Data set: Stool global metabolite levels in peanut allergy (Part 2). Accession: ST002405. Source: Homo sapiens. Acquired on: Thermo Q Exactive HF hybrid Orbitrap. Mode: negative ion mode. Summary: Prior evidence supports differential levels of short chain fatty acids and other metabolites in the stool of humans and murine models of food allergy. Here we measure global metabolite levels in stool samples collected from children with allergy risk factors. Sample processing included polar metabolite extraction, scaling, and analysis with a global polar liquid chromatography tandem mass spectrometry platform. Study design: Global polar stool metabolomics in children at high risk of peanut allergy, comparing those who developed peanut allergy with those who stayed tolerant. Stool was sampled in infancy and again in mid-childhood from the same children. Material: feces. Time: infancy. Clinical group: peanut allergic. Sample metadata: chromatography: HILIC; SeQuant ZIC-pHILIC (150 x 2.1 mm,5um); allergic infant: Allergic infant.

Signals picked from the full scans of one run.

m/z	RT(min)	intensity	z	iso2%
216.0873	4.29	1.7e5	-	-
101.0598	4.29	1.6e5	-	-
180.0153	4.29	1.1e5	-	-
127.0757	4.29	1.1e5	-	-
127.0393	4.29	7.8e4	-	-
144.0449	4.29	6.8e4	-	-
129.0550	4.29	6.1e4	-	-
235.0643	4.29	5.4e4	-	-
286.1774	4.29	5.4e4	-	-
230.1035	4.29	5.3e4	-	-
261.5635	4.31	1.8e5	-	-
218.1030	4.31	1.0e5	-	-
166.9567	4.31	7.4e4	-	-
111.0191	4.31	6.0e4	-	-
103.9980	4.31	4.8e4	-	-
101.0233	4.34	1.7e5	-	-
148.0691	4.34	9.2e4	-	-
135.0444	4.34	8.2e4	-	-
276.0004	4.36	3.6e5	1	-
206.0664	4.36	1.1e5	-	-
305.0878	4.36	1.1e5	-	-
231.5488	4.36	8.1e4	-	-
106.0400	4.39	1.8e5	-	-
150.0305	4.39	1.4e5	-	-
101.0234	4.39	1.4e5	-	-
175.1018	4.39	1.2e5	-	-
236.0251	4.39	1.2e5	-	-
143.0344	4.39	9.4e4	-	-
114.9354	4.39	8.9e4	-	-
83.0127	4.41	1.3e5	-	-
201.1243	4.41	8.9e4	-	-
127.0393	4.41	8.2e4	-	-
233.1542	4.41	7.1e4	-	-
116.0708	4.41	7.0e4	-	-
181.0499	4.41	5.4e4	-	-
115.0392	4.41	5.1e4	-	-
273.0916	4.41	4.9e4	-	-
122.0321	4.43	7.8e4	-	-
171.0657	4.43	6.8e4	-	-
83.0240	4.43	5.4e4	-	-
164.0348	4.45	1.3e5	-	-
101.0599	4.45	1.2e5	-	-
130.0867	4.45	9.6e4	-	-
96.9686	4.45	6.7e4	-	-
129.0550	4.45	4.8e4	-	-
84.0080	4.47	3.6e5	-	-
162.9024	4.47	3.5e5	-	-
117.0315	4.47	2.1e5	-	-
117.0771	4.47	1.6e5	-	-
202.0716	4.47	1.5e5	-	-
190.9651	4.47	1.4e5	-	-
216.1431	4.47	9.6e4	-	-
180.0155	4.47	8.9e4	-	-
177.0648	4.47	7.2e4	-	-
263.0675	4.47	5.2e4	-	-
175.0183	4.49	1.4e5	-	-
223.0607	4.49	6.6e4	-	-
75.0076	4.49	5.8e4	-	-
182.0276	4.49	5.4e4	-	-
259.0099	4.51	6.7e4	-	-
81.0334	4.51	5.8e4	-	-
148.9944	4.51	5.0e4	-	-
164.8994	4.53	1.9e5	-	-
101.0235	4.53	1.1e5	-	-
262.0599	4.53	7.5e4	-	-
116.0709	4.53	6.9e4	-	-
189.0769	4.53	6.6e4	-	-
222.0912	4.55	1.6e5	2	-
106.0402	4.55	1.4e5	-	-
144.0449	4.55	1.1e5	-	-
196.4046	4.55	6.4e4	3	-
98.0237	4.55	6.1e4	-	-
181.0502	4.55	6.0e4	-	-
381.2285	4.55	5.1e4	-	-
129.0914	4.55	5.1e4	-	-
437.1046	4.55	4.8e4	-	-
161.0819	4.57	8.2e4	-	-
135.0446	4.57	7.1e4	-	-
295.1115	4.57	6.0e4	-	-
114.0552	4.57	5.7e4	-	-
485.2221	4.57	5.6e4	-	-
132.0740	4.57	5.3e4	-	-
229.1196	4.57	5.2e4	-	-
114.9355	4.60	2.4e5	-	-
115.0756	4.60	1.1e5	-	-
151.0229	4.60	9.8e4	-	-
119.0590	4.60	6.0e4	-	-
173.0451	4.62	2.7e5	-	-
87.0077	4.62	2.5e5	-	-
300.3500	4.62	1.4e5	-	-
259.1088	4.62	1.1e5	-	-
265.1193	4.62	9.2e4	-	-
116.9337	4.62	7.7e4	-	-
137.0237	4.62	7.5e4	-	-
96.9688	4.62	6.9e4	-	-
493.1461	4.62	5.9e4	-	-
316.1877	4.62	5.5e4	-	-
122.9667	4.62	4.8e4	-	-
188.0924	4.64	3.2e5	-	-
117.0775	4.64	2.8e5	-	-
304.0786	4.64	1.5e5	-	-
175.1026	4.64	1.4e5	-	-
451.1034	4.64	5.6e4	-	-
164.0350	4.64	5.5e4	-	-
123.9013	4.66	1.3e5	-	-
171.0658	4.66	7.7e4	-	-
257.0779	4.66	6.4e4	-	-
199.0719	4.66	6.1e4	-	-
189.0299	4.66	5.8e4	-	-
181.0501	4.66	4.9e4	-	-
125.8986	4.66	4.7e4	-	-
233.1038	4.69	4.9e4	-	-
162.0483	4.71	9.9e4	-	-
111.0192	4.71	8.1e4	-	-
99.0442	4.71	6.8e4	-	-
119.0592	4.71	5.9e4	-	-
125.8996	4.71	5.5e4	-	-
129.0549	4.71	5.0e4	-	-
115.0393	4.71	4.8e4	-	-
196.9997	4.73	8.7e4	-	-
264.1070	4.73	8.5e4	-	-
132.0375	4.73	6.5e4	-	-
216.0591	4.73	6.3e4	-	-
122.0321	4.73	6.2e4	-	-
375.1127	4.73	5.5e4	-	-
117.0319	4.75	2.8e5	-	-
175.0193	4.75	1.1e5	-	-
144.0450	4.75	8.9e4	-	-
105.9352	4.75	6.5e4	-	-
116.0708	4.75	6.0e4	-	-
129.0913	4.75	5.5e4	-	-
95.9792	4.75	4.7e4	-	-
178.0504	4.79	1.9e5	-	-
285.0729	4.79	9.6e4	-	-
337.0927	4.79	8.3e4	-	-
389.6531	4.79	6.7e4	-	-
152.9857	4.79	6.7e4	-	-
129.0550	4.79	6.0e4	-	-
472.1030	4.79	5.1e4	-	-
285.1456	4.79	5.1e4	-	-
395.0075	4.82	9.4e4	-	-
162.0484	4.82	7.1e4	-	-
175.1035	4.82	6.7e4	-	-
91.0389	4.82	4.9e4	-	-
229.9508	4.84	1.6e5	-	-
89.0084	4.84	6.0e4	-	-
117.0778	4.86	2.8e5	-	-
150.0555	4.86	1.3e5	-	-
204.9807	4.86	6.2e4	-	-
115.0391	4.86	5.8e4	-	-
175.0200	4.86	5.2e4	-	-
399.2249	4.86	5.2e4	-	-
317.1062	4.88	8.3e4	1	-
202.1276	4.88	8.1e4	-	-
132.0376	4.88	6.9e4	-	-
189.0304	4.88	5.3e4	-	-
291.0179	4.88	5.1e4	-	-
315.1449	4.88	5.0e4	-	-
170.0819	4.88	5.0e4	-	-
117.0315	4.91	2.4e5	-	-
221.0928	4.91	1.2e5	-	-
198.0767	4.91	8.9e4	-	-
605.1292	4.91	7.5e4	1	-
100.0394	4.91	6.0e4	-	-
231.5873	4.91	5.3e4	-	-
389.1512	4.93	1.7e5	-	-
150.0546	4.93	1.1e5	-	-
73.0398	4.93	7.6e4	-	-
123.9012	4.93	7.4e4	-	-
129.0550	4.93	6.9e4	-	-
89.0388	4.93	6.3e4	-	-
116.0709	4.93	5.9e4	-	-
309.0075	4.95	2.6e5	1	-
106.0402	4.95	1.1e5	-	-
113.0235	4.95	8.9e4	-	-
189.0513	4.95	5.9e4	-	-
92.0206	4.95	5.1e4	-	-
251.9948	4.95	4.9e4	-	-
229.9489	4.97	1.4e5	-	-
230.0743	4.97	1.3e5	-	-
111.0191	4.97	6.6e4	-	-
243.0447	4.97	5.8e4	-	-
262.1119	4.97	5.0e4	-	-
247.0756	4.97	4.8e4	-	-
215.1034	4.99	2.7e5	-	-
192.9808	4.99	2.4e5	-	-
262.1295	4.99	1.7e5	1	-
300.3501	4.99	1.1e5	-	-
300.1354	4.99	1.1e5	1	-
130.0866	4.99	7.2e4	-	-
219.0871	4.99	7.2e4	-	-
230.0782	4.99	6.1e4	-	-
99.0079	4.99	5.5e4	-	-
366.1459	4.99	4.8e4	-	-
285.1706	4.99	4.8e4	-	-
138.0554	5.04	8.9e4	-	-
115.0392	5.04	5.4e4	-	-
101.0234	5.06	7.7e4	-	-
89.0080	5.06	6.8e4	-	-
146.0535	5.06	6.6e4	-	-
